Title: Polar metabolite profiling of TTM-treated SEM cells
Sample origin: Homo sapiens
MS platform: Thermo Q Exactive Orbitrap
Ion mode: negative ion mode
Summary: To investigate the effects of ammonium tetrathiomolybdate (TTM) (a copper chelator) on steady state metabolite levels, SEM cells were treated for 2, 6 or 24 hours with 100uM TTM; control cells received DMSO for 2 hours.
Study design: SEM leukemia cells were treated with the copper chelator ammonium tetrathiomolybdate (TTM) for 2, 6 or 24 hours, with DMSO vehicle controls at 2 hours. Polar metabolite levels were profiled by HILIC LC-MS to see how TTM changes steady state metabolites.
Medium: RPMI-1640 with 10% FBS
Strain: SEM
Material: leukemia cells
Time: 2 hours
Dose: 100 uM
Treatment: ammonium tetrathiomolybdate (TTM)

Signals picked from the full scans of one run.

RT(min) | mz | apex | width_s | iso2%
7.75 | 379.069 | 1.2e6 | 18 | -
7.75 | 100.040 | 8.8e5 | 33 | -
7.75 | 265.002 | 8.5e5 | 12 | -
7.75 | 377.072 | 7.8e5 | 15 | -
7.75 | 314.088 | 6.8e5 | 17 | -
7.75 | 84.009 | 5.7e5 | 38 | -
7.75 | 96.977 | 4.9e5 | 26 | -
7.75 | 378.072 | 4.7e5 | 13 | -
7.75 | 273.024 | 3.8e5 | 20 | -
7.75 | 391.088 | 3.7e5 | 13 | -
7.75 | 279.036 | 3.6e5 | 9 | -
7.75 | 143.071 | 3.3e5 | 22 | -
7.77 | 437.074 | 1.5e6 | 14 | -
7.77 | 312.000 | 1.0e6 | 15 | -
7.77 | 271.066 | 9.6e5 | 8 | -
7.77 | 113.024 | 9.3e5 | 21 | -
7.77 | 98.024 | 7.2e5 | 26 | -
7.77 | 387.037 | 6.7e5 | 13 | -
7.77 | 359.079 | 5.9e5 | 10 | -
7.77 | 171.139 | 5.4e5 | 21 | -
7.77 | 380.091 | 5.3e5 | 17 | -
7.77 | 138.968 | 5.1e5 | 12 | -
7.77 | 159.030 | 4.6e5 | 24 | -
7.77 | 389.053 | 3.7e5 | 23 | -
7.77 | 215.056 | 3.7e5 | 13 | -
7.77 | 308.079 | 3.5e5 | 6 | -
7.77 | 136.040 | 3.2e5 | 12 | -
7.77 | 196.025 | 3.2e5 | 9 | -
7.78 | 362.053 | 1.4e6 | 12 | -
7.78 | 364.069 | 1.2e6 | 13 | -
7.78 | 287.051 | 9.5e5 | 13 | -
7.78 | 349.058 | 9.3e5 | 20 | -
7.78 | 391.068 | 9.1e5 | 22 | -
7.78 | 409.079 | 8.0e5 | 18 | -
7.78 | 82.030 | 5.6e5 | 22 | -
7.78 | 451.089 | 5.4e5 | 7 | -
7.78 | 101.060 | 5.1e5 | 31 | -
7.78 | 87.045 | 4.2e5 | 32 | -
7.78 | 111.020 | 3.6e5 | 12 | -
7.80 | 376.049 | 1.0e6 | 10 | -
7.80 | 129.056 | 4.0e5 | 21 | -
7.80 | 156.978 | 3.9e5 | 8 | -
7.82 | 333.027 | 1.6e6 | 9 | -
7.82 | 393.083 | 1.4e6 | 10 | -
7.82 | 351.073 | 1.2e6 | 18 | -
7.82 | 247.026 | 1.1e6 | 16 | -
7.82 | 363.037 | 8.3e5 | 12 | -
7.82 | 219.175 | 7.8e5 | 33 | -
7.82 | 395.063 | 6.8e5 | 9 | -
7.82 | 463.089 | 5.4e5 | 18 | -
7.82 | 332.030 | 4.9e5 | 6 | -
7.82 | 346.078 | 4.8e5 | 25 | -
7.82 | 135.038 | 4.0e5 | 5 | -
7.82 | 158.046 | 4.0e5 | 14 | -
7.82 | 85.029 | 3.7e5 | 28 | -
7.82 | 217.016 | 3.6e5 | 9 | -
7.84 | 233.047 | 3.5e6 | 13 | -
7.84 | 315.063 | 1.7e6 | 10 | -
7.84 | 185.968 | 1.0e6 | 17 | -
7.84 | 465.068 | 9.8e5 | 14 | -
7.84 | 365.053 | 9.3e5 | 12 | -
7.84 | 435.058 | 7.6e5 | 12 | -
7.84 | 232.050 | 7.5e5 | 9 | -
7.84 | 388.984 | 6.7e5 | 10 | -
7.84 | 183.030 | 6.1e5 | 23 | -
7.84 | 386.093 | 6.1e5 | 10 | -
7.84 | 432.106 | 5.9e5 | 6 | -
7.84 | 393.067 | 5.1e5 | 23 | -
7.84 | 161.026 | 5.0e5 | 10 | -
7.84 | 424.972 | 4.9e5 | 14 | -
7.84 | 378.048 | 4.6e5 | 6 | -
7.84 | 421.078 | 4.6e5 | 8 | -
7.84 | 266.998 | 4.4e5 | 6 | -
7.84 | 493.099 | 3.9e5 | 13 | -
7.86 | 372.073 | 1.3e6 | 8 | -
7.86 | 808.120 | 4.7e5 | 9 | -
7.88 | 169.991 | 3.6e6 | 5 | -
7.88 | 152.989 | 3.1e6 | 5 | -
7.88 | 259.984 | 3.0e6 | 5 | -
7.88 | 259.977 | 2.8e6 | 6 | -
7.88 | 350.975 | 2.7e6 | 5 | -
7.88 | 396.970 | 2.6e6 | 7 | -
7.88 | 229.986 | 2.4e6 | 6 | -
7.88 | 426.937 | 2.4e6 | 5 | -
7.88 | 307.988 | 2.1e6 | 17 | -
7.88 | 110.991 | 1.2e6 | 6 | -
7.88 | 325.041 | 7.5e5 | 8 | -
7.88 | 133.014 | 7.1e5 | 18 | -
7.88 | 364.057 | 5.8e5 | 10 | -
7.88 | 292.996 | 5.0e5 | 8 | -
7.88 | 356.083 | 4.4e5 | 10 | -
7.88 | 111.045 | 3.6e5 | 7 | -
7.90 | 311.007 | 3.1e6 | 11 | -
7.90 | 353.053 | 1.3e6 | 9 | -
7.90 | 95.980 | 6.7e5 | 25 | -
7.90 | 202.048 | 5.5e5 | 6 | -
7.90 | 118.004 | 4.8e5 | 16 | -
7.90 | 122.024 | 4.6e5 | 23 | -
7.92 | 291.052 | 2.8e6 | 10 | -
7.92 | 345.074 | 2.5e6 | 16 | -
7.92 | 446.989 | 2.0e6 | 8 | -
7.92 | 387.066 | 7.7e5 | 7 | -
7.92 | 272.041 | 6.6e5 | 17 | -
7.92 | 102.999 | 6.3e5 | 9 | -
7.94 | 375.085 | 2.1e6 | 7 | -
7.94 | 157.062 | 1.6e6 | 11 | -
7.94 | 153.030 | 1.2e6 | 28 | -
7.94 | 403.110 | 1.1e6 | 6 | -
7.94 | 515.033 | 8.2e5 | 7 | -
7.94 | 166.998 | 7.3e5 | 7 | -
7.94 | 126.019 | 4.4e5 | 30 | -
7.96 | 219.050 | 3.6e6 | 18 | -
7.96 | 371.028 | 2.9e6 | 10 | -
7.96 | 109.040 | 2.0e6 | 18 | -
7.98 | 367.099 | 3.3e6 | 10 | -
7.98 | 418.995 | 2.1e6 | 13 | -
7.98 | 429.033 | 1.7e6 | 8 | -
7.98 | 293.068 | 1.6e6 | 7 | -
8.00 | 262.061 | 1.0e6 | 9 | -
8.01 | 353.018 | 2.6e6 | 9 | -
8.01 | 211.001 | 1.2e6 | 8 | -
8.01 | 421.010 | 8.7e5 | 9 | -
8.03 | 337.088 | 3.0e6 | 9 | -
8.03 | 487.039 | 2.7e6 | 14 | -
8.03 | 401.039 | 2.5e6 | 8 | -
8.03 | 315.019 | 2.2e6 | 13 | -
8.03 | 489.054 | 1.8e6 | 13 | -
8.03 | 365.012 | 1.2e6 | 11 | -
8.05 | 91.731 | 8.0e5 | 21 | -
8.07 | 461.060 | 3.5e6 | 7 | -
8.07 | 321.044 | 3.4e6 | 15 | -
8.07 | 301.077 | 3.3e6 | 14 | -
8.07 | 71.014 | 3.1e6 | 21 | -
8.07 | 265.001 | 1.1e6 | 10 | -
8.09 | 320.997 | 2.6e6 | 18 | -
8.09 | 351.054 | 2.0e6 | 16 | -
8.09 | 161.026 | 1.2e6 | 34 | -
8.11 | 316.990 | 1.7e6 | 18 | -
8.13 | 202.035 | 1.3e6 | 39 | -
8.15 | 87.009 | 2.3e6 | 24 | -
8.15 | 118.014 | 2.0e6 | 14 | -
8.15 | 266.030 | 1.8e6 | 16 | -
8.15 | 101.004 | 1.5e6 | 14 | -
8.15 | 261.061 | 6.3e5 | 7 | -
8.17 | 145.014 | 2.1e6 | 32 | -
8.17 | 318.083 | 1.4e6 | 13 | -
8.17 | 177.040 | 1.2e6 | 18 | -
8.17 | 345.074 | 1.1e6 | 9 | -
8.17 | 135.052 | 9.6e5 | 13 | -
8.17 | 115.003 | 8.5e5 | 5 | -
8.19 | 291.083 | 3.6e6 | 18 | -
8.19 | 244.046 | 2.5e6 | 16 | -
8.19 | 262.056 | 1.2e6 | 11 | -
8.19 | 206.067 | 1.2e6 | 71 | -
8.19 | 135.049 | 1.2e6 | 11 | -
8.19 | 135.010 | 1.0e6 | 14 | -
8.21 | 249.061 | 1.1e6 | 21 | -
8.21 | 664.117 | 8.6e5 | 11 | -
8.21 | 366.085 | 5.3e5 | 9 | -
8.23 | 189.051 | 1.8e6 | 24 | -
8.23 | 369.013 | 1.7e6 | 18 | -
8.23 | 279.073 | 1.6e6 | 11 | -
8.23 | 212.056 | 1.4e6 | 23 | -
8.23 | 101.004 | 1.2e6 | 6 | -
8.23 | 278.040 | 1.1e6 | 11 | -
8.23 | 351.002 | 1.0e6 | 16 | -
8.23 | 124.988 | 7.1e5 | 30 | -
8.24 | 393.078 | 2.0e6 | 10 | -
8.24 | 302.051 | 1.0e6 | 22 | -
8.24 | 110.024 | 6.1e5 | 91 | -
8.28 | 309.081 | 2.3e6 | 36 | -
8.28 | 99.008 | 2.2e6 | 18 | -
8.28 | 405.028 | 1.2e6 | 7 | -
8.28 | 385.062 | 6.7e5 | 13 | -
8.30 | 163.018 | 1.1e6 | 17 | -
8.30 | 213.040 | 1.1e6 | 26 | -
8.30 | 377.033 | 8.3e5 | 13 | -
8.30 | 342.020 | 6.7e5 | 8 | -
8.30 | 194.038 | 5.0e5 | 14 | -
8.32 | 162.839 | 3.1e6 | 7 | -
8.32 | 350.975 | 1.5e6 | 14 | -
8.32 | 586.991 | 1.4e6 | 8 | -
8.32 | 362.992 | 1.4e6 | 17 | -
8.32 | 239.003 | 8.5e5 | 8 | -
8.34 | 217.083 | 2.3e6 | 12 | -
8.34 | 305.032 | 1.7e6 | 13 | -
8.34 | 132.868 | 1.2e6 | 9 | -
8.34 | 192.988 | 1.1e6 | 15 | -
8.34 | 183.006 | 1.1e6 | 16 | -
8.34 | 213.981 | 1.1e6 | 150 | -
8.36 | 199.805 | 3.1e6 | 11 | -
8.36 | 160.842 | 2.9e6 | 8 | -
8.36 | 390.036 | 1.2e6 | 10 | -
8.36 | 170.046 | 1.2e6 | 16 | -
8.36 | 134.865 | 1.0e6 | 8 | -
8.36 | 162.040 | 7.0e5 | 10 | -
8.36 | 166.014 | 6.7e5 | 10 | -
8.36 | 119.035 | 5.3e5 | 16 | -
8.38 | 379.069 | 9.4e5 | 21 | -
8.38 | 291.053 | 9.0e5 | 8 | -
